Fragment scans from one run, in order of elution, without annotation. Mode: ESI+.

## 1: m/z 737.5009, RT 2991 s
m/z;интенсивность
554.489;100
184.073;43
678.482;35
605.371;16
146.981;13
639.444;11
661.430;9
342.000;9
340.997;9
185.076;6
227.201;5
596.482;5
549.298;5
339.981;4

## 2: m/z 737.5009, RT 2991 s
m/z;интенсивность
678.588;100
679.644;50
719.650;17
552.657;16
639.667;14
677.551;9
596.653;7
720.551;5
184.048;5
554.613;4
718.677;4
647.674;3
661.744;2
705.562;2

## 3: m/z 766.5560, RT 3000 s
m/z;интенсивность
679.520;100
625.694;90
749.655;63
184.057;23
748.599;21
707.675;16
708.671;9
647.671;6
706.995;6
690.792;5
581.714;4
662.559;4
597.798;4
731.735;3

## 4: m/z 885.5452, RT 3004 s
m/z;интенсивность
283.068;100
625.650;67
603.715;48
643.750;8
309.373;3
867.807;3
265.011;2
283.986;2
825.546;2
621.458;1
626.784;1
441.396;1
798.721;1
800.588;1

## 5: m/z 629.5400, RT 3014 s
m/z;интенсивность
342.344;100
343.341;67
341.360;48
270.250;6
344.275;4
269.260;4
611.530;3
203.259;3
204.165;3
271.287;3
397.489;2
345.359;2
396.402;2
612.653;1

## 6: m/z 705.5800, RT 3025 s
m/z;интенсивность
184.040;100
185.050;26
687.716;13
186.081;8
686.699;7

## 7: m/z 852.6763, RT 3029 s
m/z;интенсивность
283.293;100
227.218;61
255.256;21
652.707;13
793.659;9
368.417;6
835.871;6
597.668;5
369.355;5
834.837;4
284.256;4
651.672;3
734.757;3
415.499;3

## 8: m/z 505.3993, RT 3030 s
m/z;интенсивность
487.433;100
488.517;19
473.527;15
496.996;10
469.575;8
411.290;6
449.365;6
447.247;5
297.176;5
428.416;5
463.687;5
199.197;4
221.267;4
384.362;4

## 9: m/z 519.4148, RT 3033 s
m/z;интенсивность
501.512;100
461.541;17
502.463;14
463.515;13
281.174;8
503.251;8
459.487;7
443.519;6
510.440;4
445.526;4
151.166;3
255.199;3
484.585;3
149.125;3

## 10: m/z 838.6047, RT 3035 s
m/z;интенсивность
653.683;100
697.649;34
652.720;15
651.736;7
820.700;4
780.795;4
625.714;3
740.817;2
654.601;1
762.825;1
821.771;1
779.784;1
655.532;1
629.830;1

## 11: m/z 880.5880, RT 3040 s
m/z;интенсивность
184.029;100
625.647;65
862.852;53
793.621;48
821.754;35
822.694;20
862.178;17
820.719;12
848.803;10
627.731;10
614.696;8
844.518;8
583.680;8
283.253;7

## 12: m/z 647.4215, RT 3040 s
m/z;интенсивность
591.358;100
647.420;72
535.295;66
479.234;9

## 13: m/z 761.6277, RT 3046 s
m/z;интенсивность
184.115;100
576.618;58
743.782;38
506.291;20
703.765;17
283.264;16
504.281;16
185.123;16
505.206;14
432.210;10
281.136;9
282.096;9
503.222;8
597.828;8

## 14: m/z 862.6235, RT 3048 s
m/z;интенсивность
844.788;100
520.630;39
538.622;10
677.678;9
731.733;5
845.622;3
803.755;2
804.919;2
700.698;2
802.938;2
653.611;2
607.591;2
813.974;2
502.575;2

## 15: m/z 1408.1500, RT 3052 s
m/z;интенсивность
704.723;100
887.823;80
703.765;74
705.724;44
888.792;40
886.839;38
718.750;6
686.765;4
717.719;4
685.754;3
886.064;3
719.737;2
367.285;1
889.540;1

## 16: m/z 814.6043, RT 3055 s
m/z;интенсивность
629.662;100
628.711;13
627.661;12
673.536;12
796.710;10
755.599;7
184.077;5
756.720;4
601.673;3
797.555;3
716.596;3
631.527;2
754.914;2
341.377;2

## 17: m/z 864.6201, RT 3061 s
m/z;интенсивность
679.700;100
846.797;84
806.653;36
847.715;32
540.628;30
779.675;19
832.745;17
804.715;16
651.533;15
521.526;10
805.949;10
828.939;10
783.746;9
520.557;9

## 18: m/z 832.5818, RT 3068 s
m/z;интенсивность
184.027;100
745.580;17
355.082;11
773.618;6
814.789;5
815.861;4
647.572;3
184.865;2
281.088;2
503.263;2
570.476;2
577.457;1
502.396;1
429.205;1

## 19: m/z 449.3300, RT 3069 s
m/z;интенсивность
431.467;100
291.184;76
290.160;63
142.135;53
141.059;46
309.205;41
433.183;40
289.112;40
308.311;30
391.427;18
432.390;15
333.409;8
149.098;7
307.328;6

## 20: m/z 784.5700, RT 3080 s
m/z;интенсивность
184.059;100
185.037;22
207.961;17
697.591;16
577.619;14
686.684;12
599.580;8
725.585;5
186.024;5
724.575;5
766.672;3
726.679;2
643.680;1
741.663;1

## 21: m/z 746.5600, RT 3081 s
m/z;интенсивность
184.033;100
185.005;28
186.008;8
687.571;6
728.691;4
622.665;2
686.622;2
729.631;1
727.771;1
388.320;1

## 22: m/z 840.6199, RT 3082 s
m/z;интенсивность
655.690;100
781.584;36
654.849;19
627.715;13
653.681;11
822.720;8
184.047;6
657.651;5
782.703;5
699.648;4
577.620;3
796.990;3
753.681;3
823.768;3

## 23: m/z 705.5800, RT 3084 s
m/z;интенсивность
184.073;100
185.076;28
186.077;11
125.000;2
104.107;1

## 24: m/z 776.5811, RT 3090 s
m/z;интенсивность
635.626;100
184.035;82
591.618;18
758.696;5
733.413;5
577.604;3
717.578;2
636.572;2
392.415;2
504.462;2
354.398;2
718.634;1
512.417;1
634.801;1

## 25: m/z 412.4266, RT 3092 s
m/z;интенсивность
394.435;100
395.408;92
301.281;60
370.411;20
352.437;17
377.407;10
354.317;8
376.418;8
339.280;7
353.357;7
324.397;6
368.387;6
328.388;6
338.353;6

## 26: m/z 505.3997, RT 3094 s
m/z;интенсивность
487.553;100
475.482;22
473.515;12
445.506;9
496.748;8
447.470;8
417.288;7
449.545;6
459.514;5
431.247;4
393.182;4
305.228;4
153.096;3
207.112;3

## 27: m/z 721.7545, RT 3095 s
m/z;интенсивность
184.073;100
185.076;22
186.077;15
386.275;3
187.080;2
124.999;2
385.270;2
245.151;1
95.086;1
104.106;1

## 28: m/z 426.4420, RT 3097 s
m/z;интенсивность
408.469;100
409.392;30
426.441;21
366.380;4
370.357;4
367.388;2
272.304;2
398.483;2
390.374;2
384.391;2
394.392;2
380.265;2
295.147;2
241.274;1

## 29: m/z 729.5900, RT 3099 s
m/z;интенсивность
669.542;100
184.056;91
670.557;60
711.701;17
545.540;12
546.565;8
671.508;3
523.670;2
712.774;1
376.448;1

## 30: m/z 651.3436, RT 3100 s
m/z;интенсивность
634.249;100
295.265;65
322.005;32
632.894;8
277.271;7
595.449;4
591.632;3
594.479;3
632.055;2
593.513;2
181.165;1
615.699;1

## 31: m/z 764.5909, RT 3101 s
m/z;интенсивность
184.073;100
624.505;39
185.077;12
339.289;10
340.292;10
337.273;5
338.277;5
119.085;4
95.085;4
121.101;3
131.085;3
133.101;3
135.116;3
123.117;2

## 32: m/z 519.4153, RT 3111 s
m/z;интенсивность
501.559;100
461.492;17
459.409;7
502.524;7
463.521;6
407.460;6
487.498;6
500.670;5
503.259;5
281.063;4
435.352;4
475.512;4
393.470;3
351.246;3

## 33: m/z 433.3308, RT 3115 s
m/z;интенсивность
98.984;100
210.949;20
208.952;15
149.023;6
109.101;5
123.116;5
95.085;3
111.117;3
212.947;2
97.101;2
363.022;2
121.101;2
320.917;2
137.132;2

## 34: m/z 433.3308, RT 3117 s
m/z;интенсивность
275.074;100
289.059;96
415.362;95
320.897;87
141.053;68
322.922;60
127.041;40
416.283;31
293.147;26
307.265;23
85.065;19
148.987;18
345.168;15
377.309;14

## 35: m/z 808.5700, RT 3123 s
m/z;интенсивность
184.036;100
185.004;26
749.555;10
186.025;8
623.696;5
721.705;2
667.684;1
790.729;1
569.569;1
750.596;1
526.431;1

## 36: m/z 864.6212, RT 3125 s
m/z;интенсивность
540.608;100
679.760;51
733.754;49
723.740;17
779.689;17
702.581;15
846.735;13
806.768;10
598.703;10
732.847;9
847.759;9
522.711;8
804.680;7
832.784;7

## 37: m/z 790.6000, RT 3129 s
m/z;интенсивность
184.073;100
649.516;25
605.542;11
95.085;4
185.077;3
121.101;2
109.101;2
125.000;2
607.464;2
207.052;2
131.085;2
119.085;2
105.070;2
263.236;2

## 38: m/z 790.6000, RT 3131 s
m/z;интенсивность
605.665;100
649.652;96
732.676;13
604.691;11
603.654;8
184.040;6
731.594;4
606.349;3
773.779;2
650.676;2
772.753;2
692.680;2
730.682;1

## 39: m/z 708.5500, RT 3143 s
m/z;интенсивность
184.073;100
185.076;25
309.278;16
186.077;12
310.281;6
124.999;3
369.354;2
368.349;2

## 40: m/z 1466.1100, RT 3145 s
m/z;интенсивность
733.672;100
732.701;82
734.675;26
747.733;15
746.710;11
916.797;7
748.743;4
915.730;4
1406.323;4
1407.245;3
917.850;2
818.792;1

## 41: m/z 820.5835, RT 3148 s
m/z;интенсивность
184.084;100
761.592;44
628.771;14
802.733;8
803.765;4
637.603;3
627.840;2
733.590;2
762.760;2
552.434;2
760.732;2
635.468;2
193.058;1
570.571;1

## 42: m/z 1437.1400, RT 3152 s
m/z;интенсивность
732.646;100
915.761;95
705.713;67
746.720;10
916.747;7
733.719;6
704.891;5
719.819;4
888.922;3
917.822;2
856.672;2
1378.421;2
703.723;2
734.678;2

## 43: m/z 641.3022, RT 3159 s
m/z;интенсивность
624.304;100
267.316;67
340.073;27
623.063;7
249.314;4
625.023;2
621.993;2
151.153;1

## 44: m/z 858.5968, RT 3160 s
m/z;интенсивность
184.026;100
771.551;26
673.599;22
641.526;17
534.587;16
516.670;13
799.659;13
264.272;11
840.667;9
255.273;8
798.840;6
441.405;6
603.659;6
760.726;4

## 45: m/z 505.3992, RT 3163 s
m/z;интенсивность
487.597;100
447.422;18
488.522;15
497.146;11
283.205;9
417.140;7
473.528;7
477.653;5
323.334;4
321.365;4
445.430;4
381.372;4
461.409;3
206.171;3

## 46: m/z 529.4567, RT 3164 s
m/z;интенсивность
511.565;100
512.428;66
471.557;19
473.415;15
493.466;10
453.477;10
520.843;8
487.801;7
470.526;7
282.232;7
498.748;6
291.196;6
263.197;5
305.245;5

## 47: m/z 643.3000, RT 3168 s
m/z;интенсивность
626.278;100
267.253;32
269.323;11
342.082;9
625.024;9
268.320;9
340.041;5
341.117;4
249.307;1
511.403;1
623.762;1

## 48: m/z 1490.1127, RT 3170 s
m/z;интенсивность
758.669;100
732.682;97
759.651;43
733.678;40
746.697;15
772.677;14
773.712;7
915.730;6
747.710;6
941.779;5
1432.279;4
1431.209;4
942.794;3
916.765;2

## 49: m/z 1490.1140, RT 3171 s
m/z;интенсивность
758.734;100
732.707;94
772.740;15
746.733;14
941.876;6
1431.246;6
915.706;5
757.785;5
733.692;4
756.750;3
759.651;2
783.707;1
843.745;1
817.838;1

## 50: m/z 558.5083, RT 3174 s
m/z;интенсивность
413.452;100
184.071;100
133.086;85
540.523;68
106.893;68
481.846;61
465.874;58
313.121;52
266.327;50
232.903;49
104.017;49
521.665;49
90.010;48
480.460;48

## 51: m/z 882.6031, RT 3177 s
m/z;интенсивность
627.622;100
184.010;41
626.570;25
795.643;24
864.801;20
823.643;12
797.528;7
625.602;6
822.576;6
628.563;5
311.382;4
850.872;4
824.716;3
865.710;3

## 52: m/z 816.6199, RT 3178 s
m/z;интенсивность
675.686;100
631.673;61
757.601;28
603.668;27
184.114;9
630.738;9
798.834;8
799.898;7
633.645;7
629.669;6
758.753;5
632.316;3
731.712;2
784.800;2

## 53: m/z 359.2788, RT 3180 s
m/z;интенсивность
247.191;100
341.308;87
134.966;75
342.295;38
301.280;16
113.140;15
313.302;13
324.229;11
89.027;10
191.185;9
282.192;9
326.919;8
211.173;7
223.206;7

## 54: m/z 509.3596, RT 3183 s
m/z;интенсивность
491.516;100
492.489;27
453.430;26
449.452;19
451.507;16
473.534;14
452.727;9
397.358;8
500.313;7
463.659;7
431.462;7
254.142;7
462.802;7
480.813;7

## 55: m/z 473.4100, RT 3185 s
m/z;интенсивность
361.293;100
360.356;65
134.956;28
342.396;28
248.173;21
249.099;17
359.278;16
247.128;16
132.059;13
455.513;13
417.335;12
135.974;10
136.995;8
456.368;6

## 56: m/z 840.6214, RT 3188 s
m/z;интенсивность
655.686;100
699.727;54
755.678;17
627.716;15
654.767;12
780.708;6
782.818;5
653.790;5
822.875;4
781.849;4
742.757;3
656.802;3
504.533;2
476.478;2

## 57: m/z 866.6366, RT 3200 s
m/z;интенсивность
184.073;100
146.982;34
307.263;23
309.276;15
683.398;14
598.487;13
576.499;9
303.232;7
125.001;6
106.884;5
95.085;5
260.761;5
416.698;5
349.754;5

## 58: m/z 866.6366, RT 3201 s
m/z;интенсивность
781.703;100
681.744;56
808.723;32
683.686;26
848.927;25
735.734;23
725.733;19
735.012;15
807.649;13
849.815;11
307.322;11
305.290;10
303.258;10
834.770;9

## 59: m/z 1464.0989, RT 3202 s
m/z;интенсивность
732.663;100
758.663;17
746.768;15
706.647;12
915.872;6
941.745;5
942.758;4
705.741;3
759.720;3
1405.156;3
772.704;3
733.615;2
817.839;2
720.816;1

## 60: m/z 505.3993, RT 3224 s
m/z;интенсивность
487.536;100
488.577;19
497.005;12
283.136;12
447.389;10
459.471;10
221.261;8
165.185;6
343.327;5
345.270;5
281.142;5
279.724;5
417.341;4
275.287;4

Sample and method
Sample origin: Homo sapiens
Acquired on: LTQ Orbitrap Velos
Treatment: icMERS-CoV infection
Time: 0 h
Material: primary lung fibroblasts
Method: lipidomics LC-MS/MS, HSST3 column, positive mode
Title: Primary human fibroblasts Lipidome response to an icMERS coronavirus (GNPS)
